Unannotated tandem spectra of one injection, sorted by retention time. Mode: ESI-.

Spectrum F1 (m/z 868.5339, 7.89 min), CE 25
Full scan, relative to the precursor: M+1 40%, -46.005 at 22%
Large: 112.9846
Small: 279.2320,740.5250,301.2267

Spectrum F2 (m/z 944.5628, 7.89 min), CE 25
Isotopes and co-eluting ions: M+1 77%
Large: 112.9847
Small: 327.2321,301.2411,944.5615,812.5271,301.2020,305.2503,83.9396

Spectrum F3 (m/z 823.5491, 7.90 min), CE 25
Large: 281.2485,331.2642,823.5498
Small: 152.9946,281.2126,616.5997

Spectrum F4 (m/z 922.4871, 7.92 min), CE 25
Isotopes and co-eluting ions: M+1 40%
Large: 786.5074,327.2325,279.2321
Medium: 301.2341,283.2426,118.9371,112.9848
Small: 116.9283,727.8527,150.8734

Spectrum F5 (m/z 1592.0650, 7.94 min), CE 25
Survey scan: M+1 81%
Large: 327.2337,786.5098,279.2335
Medium: 283.2425,476.2816,727.3592,352.7108,80.4250,508.8813
Small: 430.4860

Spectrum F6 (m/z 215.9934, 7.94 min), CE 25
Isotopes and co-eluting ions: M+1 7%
Large: 215.9933
Small: 144.0083

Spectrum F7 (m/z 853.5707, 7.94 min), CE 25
Large: 793.5496,304.2362,303.2329,305.2390
Medium: 280.2356,279.2322,281.2394,306.2434,791.5472
Small: 792.5438

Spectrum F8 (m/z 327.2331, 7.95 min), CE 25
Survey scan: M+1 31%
Large: 327.2282,283.2435
Medium: 75.0077,94.0018,200.2318,274.1400

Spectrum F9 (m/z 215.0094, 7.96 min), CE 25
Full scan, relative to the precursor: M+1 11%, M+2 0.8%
Large: 215.0093
Small: 215.1278,215.0578,215.0484,214.9599

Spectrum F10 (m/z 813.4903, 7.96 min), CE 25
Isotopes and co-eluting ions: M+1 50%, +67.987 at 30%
Large: 745.5030,279.2329
Medium: 255.2329,303.2332,304.2363
Small: 329.2473,330.2534,152.9952,483.2739,391.2253

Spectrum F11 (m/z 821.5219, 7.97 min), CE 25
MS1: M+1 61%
Large: 821.5261
Medium: 327.2336,301.2327,281.2490,329.2507,241.0113,269.2486
Small: 255.2318,283.2680,152.9965

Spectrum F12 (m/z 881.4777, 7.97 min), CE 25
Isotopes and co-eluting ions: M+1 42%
Large: 745.5042,279.2323
Medium: 255.2320,301.2241,448.8491,381.3412,152.9951
Small: 690.9587,288.7580,82.9148

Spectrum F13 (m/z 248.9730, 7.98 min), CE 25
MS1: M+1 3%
Large: 248.9730
Small: 249.0356,248.9121

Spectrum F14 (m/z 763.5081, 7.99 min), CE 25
Large: 703.5392
Medium: 168.0424
Small: 78.9578,763.5101,255.2323,253.2176,122.9843

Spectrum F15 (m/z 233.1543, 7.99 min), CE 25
Large: 233.1543
Medium: 159.0650
Small: 188.9419,116.9197,97.0644,145.8779,99.9249,113.0236,189.0916,135.8409

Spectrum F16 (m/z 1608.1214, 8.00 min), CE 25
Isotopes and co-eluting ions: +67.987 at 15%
Large: 279.2329,766.5397
Small: 504.3105,826.5667,85.1702

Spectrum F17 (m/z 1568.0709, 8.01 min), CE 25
Large: 327.2319,786.5075,787.5094,279.2327
Medium: 283.2441,301.2353,328.2366,476.2797,1335.9377,280.2380

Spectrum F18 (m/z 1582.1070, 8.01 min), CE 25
Large: 279.2331,740.5274,767.5470
Medium: 766.5413,741.5283,255.2334,280.2363,226.5832,277.2179,301.2146

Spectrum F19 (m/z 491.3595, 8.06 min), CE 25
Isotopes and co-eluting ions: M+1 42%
Large: 301.2376,467.0145,206.1090,177.0234,441.4589

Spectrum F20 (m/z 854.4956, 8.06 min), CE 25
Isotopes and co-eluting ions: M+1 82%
Large: 303.2335,794.5667,786.5092,327.2330,279.2321
Medium: 283.2420,731.1776,249.0432,196.0374,464.7061

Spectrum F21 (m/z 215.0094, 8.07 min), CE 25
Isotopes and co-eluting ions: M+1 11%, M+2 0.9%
Large: 215.0094
Small: 215.1280,215.0585,214.9610,215.0483,214.9705

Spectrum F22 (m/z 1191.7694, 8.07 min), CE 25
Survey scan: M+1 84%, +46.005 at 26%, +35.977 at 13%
Large: 915.5991,969.6083,221.1543
Medium: 607.4006,751.4426,697.4334,1191.7650,277.1807,533.2760,205.1595

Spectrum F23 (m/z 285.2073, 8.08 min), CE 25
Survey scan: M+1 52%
Large: 285.2081
Medium: 75.0076,144.8904,227.2018

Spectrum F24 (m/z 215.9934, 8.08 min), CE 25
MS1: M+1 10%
Large: 215.9934
Small: 144.0079

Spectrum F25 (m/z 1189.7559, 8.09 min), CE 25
Large: 967.5956,221.1544,913.5854,1189.7568
Medium: 257.1546
Small: 220.1468,605.3879,221.1292,221.1799,913.3746

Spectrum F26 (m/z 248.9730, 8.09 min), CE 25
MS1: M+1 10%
Large: 248.9730
Small: 249.0356,248.9126,249.1502

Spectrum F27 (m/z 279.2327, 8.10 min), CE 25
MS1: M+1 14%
Large: 279.2329
Small: 235.1714

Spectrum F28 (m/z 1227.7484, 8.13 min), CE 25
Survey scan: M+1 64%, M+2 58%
Large: 969.6111,915.6006,221.1540
Medium: 301.2267,607.4031,751.4459,533.2769,697.4349
Small: 205.1588,969.3953

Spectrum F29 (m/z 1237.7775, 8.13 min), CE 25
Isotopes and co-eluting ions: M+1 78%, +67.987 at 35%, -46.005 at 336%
Large: 915.6005,969.6019,301.2098,205.1587
Medium: 904.7436,1034.4845,282.0025,81.9093

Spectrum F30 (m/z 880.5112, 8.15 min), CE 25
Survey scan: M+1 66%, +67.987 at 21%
Large: 812.5253,327.2328,305.2482
Medium: 283.2427,301.2232,502.2955,329.2499,820.5664
Small: 112.9844,174.0844

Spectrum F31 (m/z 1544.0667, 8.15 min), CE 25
Large: 303.2328,762.5081,279.2323
Medium: 301.2173
Small: 476.2763,1428.0725,259.2432,98.2737,196.4332,171.5912

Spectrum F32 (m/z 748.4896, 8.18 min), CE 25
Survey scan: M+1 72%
Large: 688.5497,327.2326,241.2175
Medium: 281.2482,283.2420,255.2329,282.2507,256.2352,301.2187,98.0442

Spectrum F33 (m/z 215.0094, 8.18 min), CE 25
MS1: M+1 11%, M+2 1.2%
Large: 215.0093
Small: 215.1280,215.0575,215.0483,214.9598

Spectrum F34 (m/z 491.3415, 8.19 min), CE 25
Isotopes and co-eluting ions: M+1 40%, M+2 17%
Large: 433.2631
Small: 491.3399

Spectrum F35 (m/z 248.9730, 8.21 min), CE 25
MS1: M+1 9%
Large: 248.9730
Small: 112.9845

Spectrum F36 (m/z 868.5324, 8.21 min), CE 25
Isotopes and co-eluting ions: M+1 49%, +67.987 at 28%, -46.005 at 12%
Large: 112.9846
Small: 301.2290,277.2186,740.5214

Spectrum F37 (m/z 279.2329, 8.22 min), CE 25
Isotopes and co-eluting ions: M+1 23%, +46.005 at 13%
Large: 279.2328
Small: 202.0977

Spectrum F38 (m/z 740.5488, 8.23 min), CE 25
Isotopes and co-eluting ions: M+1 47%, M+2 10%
Large: 277.2171,740.5421,288.2924
Medium: 255.2327,241.2171
Small: 480.3097,152.9951,279.2339,469.2586,168.0427

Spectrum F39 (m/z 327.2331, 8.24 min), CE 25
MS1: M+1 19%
Large: 327.2304,283.2437,301.2098
Medium: 269.2134,75.0077,168.0454,91.9966,144.8875

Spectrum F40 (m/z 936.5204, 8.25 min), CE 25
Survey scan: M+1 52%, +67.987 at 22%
Large: 112.9850
Medium: 347.4258,315.9376,96.8568,229.1541,115.0317

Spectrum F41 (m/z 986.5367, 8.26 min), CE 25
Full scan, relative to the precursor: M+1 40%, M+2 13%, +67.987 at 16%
Large: 112.9844
Medium: 301.2187
Small: 180.9730,218.1783,411.0378

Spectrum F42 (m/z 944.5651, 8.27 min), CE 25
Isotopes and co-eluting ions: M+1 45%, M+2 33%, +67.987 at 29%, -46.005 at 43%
Large: 112.9848,301.2020,301.2451
Medium: 139.0038,250.7201,661.0717,837.7167,373.8446,121.9166

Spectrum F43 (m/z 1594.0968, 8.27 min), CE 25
Large: 279.2322,327.2326,790.5397,791.5411,729.5336,728.5242,329.2483
Medium: 788.5189,789.5278,328.2357

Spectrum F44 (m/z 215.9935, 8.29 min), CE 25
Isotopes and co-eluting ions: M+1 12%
Large: 215.9934
Small: 144.0081

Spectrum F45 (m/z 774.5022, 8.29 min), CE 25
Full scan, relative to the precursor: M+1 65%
Large: 327.2330,281.2487,282.2520,267.2327,283.2406
Medium: 251.2011,279.2332,714.5060,464.2813,255.2337

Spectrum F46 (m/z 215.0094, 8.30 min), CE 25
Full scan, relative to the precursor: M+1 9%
Large: 215.0094
Small: 215.1278,215.0576,215.0484,214.9599

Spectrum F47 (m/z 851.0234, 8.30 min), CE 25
Large: 327.2328,255.2328,790.5401,283.2431
Medium: 791.5433,328.2363,480.3095,256.2364
Small: 284.2464,168.0426

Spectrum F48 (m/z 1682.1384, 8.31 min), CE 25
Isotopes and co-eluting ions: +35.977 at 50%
Large: 790.5396,816.5563,329.2486,327.2327
Medium: 255.2334,279.2326,283.2429,301.2243
Small: 504.3102,281.2491

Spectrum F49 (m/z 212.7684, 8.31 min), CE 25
Large: 126.2259,110.9390,78.6728,206.0269,94.7458

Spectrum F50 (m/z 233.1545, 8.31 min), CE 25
Large: 233.1543
Small: 159.0658,97.0647,168.0627

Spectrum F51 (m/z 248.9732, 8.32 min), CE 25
Large: 248.9730
Small: 249.0348,249.1495

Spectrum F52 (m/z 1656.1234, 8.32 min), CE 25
Large: 790.5399,791.5433,327.2329,255.2329
Medium: 283.2431,328.2364,480.3094,256.2361
Small: 284.2465,481.3128

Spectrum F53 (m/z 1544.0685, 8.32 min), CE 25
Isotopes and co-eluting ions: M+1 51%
Large: 279.2330
Medium: 738.5092
Small: 476.2729

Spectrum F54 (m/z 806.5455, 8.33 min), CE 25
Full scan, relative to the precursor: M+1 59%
Large: 806.5457
Small: 279.2323,283.2640,255.2330,719.4655,301.2097,391.2264,480.3091,738.5137,343.2263

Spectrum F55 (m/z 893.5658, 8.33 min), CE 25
Large: 88.0028
Medium: 87.0077,301.2118
Small: 327.2318,255.2319,790.5386,636.2210,288.7789,789.6120,166.8275

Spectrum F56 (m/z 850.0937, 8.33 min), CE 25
Large: 327.2329,790.5399,255.2329
Medium: 283.2432,480.3102
Small: 168.0419,229.1956,224.0696,462.2995

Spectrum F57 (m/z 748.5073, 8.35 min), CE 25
Large: 688.5482
Medium: 168.0424
Small: 687.5458,78.9579

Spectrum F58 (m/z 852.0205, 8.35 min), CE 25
Large: 791.5437,327.2329,328.2365,255.2329,256.2363
Medium: 792.5472,283.2432,284.2464,481.3137,480.3085

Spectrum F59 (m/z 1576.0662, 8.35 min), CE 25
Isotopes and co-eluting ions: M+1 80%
Large: 770.5130,327.2328
Medium: 283.2427,460.2828
Small: 301.2320,442.2693,85.6120,1255.0229,144.8984,1058.3213

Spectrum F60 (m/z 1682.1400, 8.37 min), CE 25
Large: 327.2330,817.5577,816.5552,790.5402,791.5426
Medium: 281.2487,255.2331,283.2432,328.2369
Small: 284.2455

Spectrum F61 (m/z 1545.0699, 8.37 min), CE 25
Large: 279.2329
Medium: 738.5101,280.2362,739.5137
Small: 476.2799,301.2340,477.2795

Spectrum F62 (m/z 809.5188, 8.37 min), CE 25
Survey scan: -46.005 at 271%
Large: 809.5191
Medium: 255.2330,241.0116,391.2261
Small: 553.2780,152.9953,301.2180,749.5305,302.2198,223.0001

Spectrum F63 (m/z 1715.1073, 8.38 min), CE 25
Large: 909.5500
Medium: 283.2646,241.0117,301.2180
Small: 327.2333,419.2568,581.3102,223.0013,98.2667,625.2848

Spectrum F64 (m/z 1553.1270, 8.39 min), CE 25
Large: 687.5450
Small: 790.5398,168.0424,327.2330,76.3932,255.2321,747.5692

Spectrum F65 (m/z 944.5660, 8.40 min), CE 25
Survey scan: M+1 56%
Large: 112.9846
Small: 301.2243,327.2326,816.5592

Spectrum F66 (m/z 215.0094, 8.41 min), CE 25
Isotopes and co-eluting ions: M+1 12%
Large: 215.0094
Small: 215.1278,214.9597

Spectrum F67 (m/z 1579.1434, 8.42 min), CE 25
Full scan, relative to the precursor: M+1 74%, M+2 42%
Large: 687.5452
Small: 816.5541,168.0421,327.2336,76.3931,281.2490,78.9578,747.5656

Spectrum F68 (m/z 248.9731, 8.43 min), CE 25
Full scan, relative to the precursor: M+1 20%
Large: 248.9729
Small: 249.0340,248.9110,249.0209,249.1503

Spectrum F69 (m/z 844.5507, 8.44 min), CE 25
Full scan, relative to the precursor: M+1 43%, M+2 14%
Large: 844.5504,419.2571,327.2328
Medium: 283.2680
Small: 463.2253,152.9952,534.3219,516.3094,250.0488,194.0218

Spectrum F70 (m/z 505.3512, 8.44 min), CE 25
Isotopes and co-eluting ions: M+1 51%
Large: 505.3514
Small: 301.2011,301.2451,459.3271,279.2310,110.9373,339.7911

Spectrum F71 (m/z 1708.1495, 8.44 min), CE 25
Large: 817.5583,816.5557,327.2329,281.2487
Medium: 283.2434,328.2357,506.3284
Small: 284.2466,282.2528,507.3304

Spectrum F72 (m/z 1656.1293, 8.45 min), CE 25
Large: 790.5399,791.5432,327.2327,255.2324
Medium: 283.2428,328.2366,480.3102
Small: 256.2362,284.2454,227.0420

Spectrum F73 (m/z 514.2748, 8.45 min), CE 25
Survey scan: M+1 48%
Large: 514.2763,116.9275
Medium: 99.9247,115.9197,488.2965,485.2733,145.9307
Small: 301.2287,502.2758,470.2902

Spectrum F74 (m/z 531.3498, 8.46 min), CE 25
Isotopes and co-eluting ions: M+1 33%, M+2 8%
Large: 531.3497
Small: 487.3610,457.3494,162.8928,115.9198,99.9248,429.3548,301.2088,144.9223,486.2774

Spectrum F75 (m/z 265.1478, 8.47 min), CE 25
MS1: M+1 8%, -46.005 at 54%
Large: 265.1478
Small: 96.9590

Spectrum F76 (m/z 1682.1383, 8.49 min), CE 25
Large: 327.2325,816.5546,817.5578,791.5454,790.5401
Medium: 283.2430,255.2326,328.2357,281.2489,284.2471

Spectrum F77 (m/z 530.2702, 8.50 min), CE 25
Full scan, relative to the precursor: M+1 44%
Large: 115.9197,99.9248,116.9270
Medium: 144.9227,485.2758,117.9357,158.8343,486.2796,261.2129
Small: 217.9650

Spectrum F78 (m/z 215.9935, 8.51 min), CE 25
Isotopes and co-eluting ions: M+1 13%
Large: 215.9933
Small: 144.0078

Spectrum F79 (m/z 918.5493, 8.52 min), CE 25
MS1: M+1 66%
Large: 112.9846
Small: 327.2340,790.5359

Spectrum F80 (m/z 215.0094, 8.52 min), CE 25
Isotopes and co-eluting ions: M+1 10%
Large: 215.0093
Small: 215.1277,215.0586,215.0484

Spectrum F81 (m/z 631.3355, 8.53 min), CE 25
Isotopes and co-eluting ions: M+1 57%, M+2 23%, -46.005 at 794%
Large: 159.0840
Medium: 301.2213
Small: 291.4134,469.9332,136.8041

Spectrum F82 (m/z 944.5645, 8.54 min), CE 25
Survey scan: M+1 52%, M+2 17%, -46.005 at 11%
Large: 112.9846
Small: 301.2130

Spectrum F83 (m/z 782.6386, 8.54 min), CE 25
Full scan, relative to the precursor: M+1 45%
Large: 722.6172
Small: 168.0423,255.2328,303.2337,391.2267,695.4628,78.9582,152.9951,299.2595,409.2353

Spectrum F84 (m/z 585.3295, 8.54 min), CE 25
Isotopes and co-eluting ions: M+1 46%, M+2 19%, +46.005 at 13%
Large: 159.0839

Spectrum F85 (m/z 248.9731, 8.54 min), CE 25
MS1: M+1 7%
Large: 248.9730
Small: 248.9108,249.0340,249.1497

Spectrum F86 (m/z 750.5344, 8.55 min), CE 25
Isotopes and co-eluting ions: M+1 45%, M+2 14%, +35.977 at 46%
Large: 227.2014,255.2328,690.5076
Medium: 303.2327,267.2339
Small: 168.0423,480.3091,301.2182,279.2327,452.2808

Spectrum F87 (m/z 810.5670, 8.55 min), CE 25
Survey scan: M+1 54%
Large: 279.2328,750.5450,723.4971,283.2643
Medium: 419.2579,301.2153,152.9950,437.2681,303.2341,78.9578

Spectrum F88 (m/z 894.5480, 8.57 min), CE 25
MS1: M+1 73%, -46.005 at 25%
Large: 112.9846
Medium: 894.5548
Small: 327.2336,301.2253,762.5075,255.2333,283.2428,251.7759,226.2235,764.5939

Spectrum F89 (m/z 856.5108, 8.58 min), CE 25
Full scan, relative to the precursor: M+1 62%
Large: 856.5156,329.2495,279.2333
Medium: 546.2783,788.5294,152.9954,419.2568,75.0075,283.2648,217.1185

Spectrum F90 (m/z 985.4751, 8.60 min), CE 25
Large: 985.4737,301.2180,967.4669
Medium: 806.4211,949.4596,179.8919,665.2402,180.8982,324.9416,196.8940

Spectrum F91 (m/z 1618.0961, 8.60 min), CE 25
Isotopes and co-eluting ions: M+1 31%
Large: 886.5521,885.5521
Medium: 283.2645,419.2571,303.2315,241.0117,748.5028,152.9952,284.2672,836.5347

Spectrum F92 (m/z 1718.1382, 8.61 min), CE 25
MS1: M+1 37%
Large: 886.5536,885.5496
Medium: 303.2332,241.0117,283.2646
Small: 581.3102,419.2574,152.9949,297.0382,78.9578

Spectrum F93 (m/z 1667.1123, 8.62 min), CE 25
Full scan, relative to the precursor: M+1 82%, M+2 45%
Large: 885.5499
Medium: 303.2329,241.0117,283.2642
Small: 419.2572,581.3108,98.3934,152.9949,78.9579,223.0010

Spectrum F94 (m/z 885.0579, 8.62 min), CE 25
Large: 303.2330,283.2643,241.0117,419.2577,581.3106
Medium: 152.9950,223.0009,297.0379,599.3217,78.9579

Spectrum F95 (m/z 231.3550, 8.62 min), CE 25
Large: 187.9413,115.9198,99.9248,175.9414
Medium: 144.9226,143.9513,116.9276,186.9338,218.9236,100.9327

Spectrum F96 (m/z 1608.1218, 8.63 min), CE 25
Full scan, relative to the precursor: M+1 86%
Large: 766.5396,303.2329
Medium: 255.2329
Small: 480.3098,259.2429,826.5610,85.1702

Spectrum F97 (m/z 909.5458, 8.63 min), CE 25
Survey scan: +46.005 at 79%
Large: 909.5522
Medium: 241.0112,283.2668,327.2334,581.3121,419.2553
Small: 101.0605,599.3217,354.0800,800.6348

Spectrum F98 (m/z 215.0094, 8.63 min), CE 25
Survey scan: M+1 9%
Large: 215.0094
Small: 215.0587,215.1274,215.0485

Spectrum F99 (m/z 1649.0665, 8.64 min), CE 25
Large: 885.5505
Medium: 303.2329,241.0118,283.2643
Small: 581.3105,419.2570,98.3935,152.9951,78.9580

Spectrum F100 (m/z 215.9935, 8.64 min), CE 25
Large: 215.9933
Small: 144.0080

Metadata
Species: Mus musculus
MS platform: Thermo Q Exactive Plus Orbitrap
Preparation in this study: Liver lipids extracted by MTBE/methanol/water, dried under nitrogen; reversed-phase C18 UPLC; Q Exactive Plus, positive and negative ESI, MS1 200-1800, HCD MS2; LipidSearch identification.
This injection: genotype: wild type; method: negative mode, reversed phase C18; material: liver; treatment: 24 h fasting then N-acetylcysteine; time: 3 h NAC
Project: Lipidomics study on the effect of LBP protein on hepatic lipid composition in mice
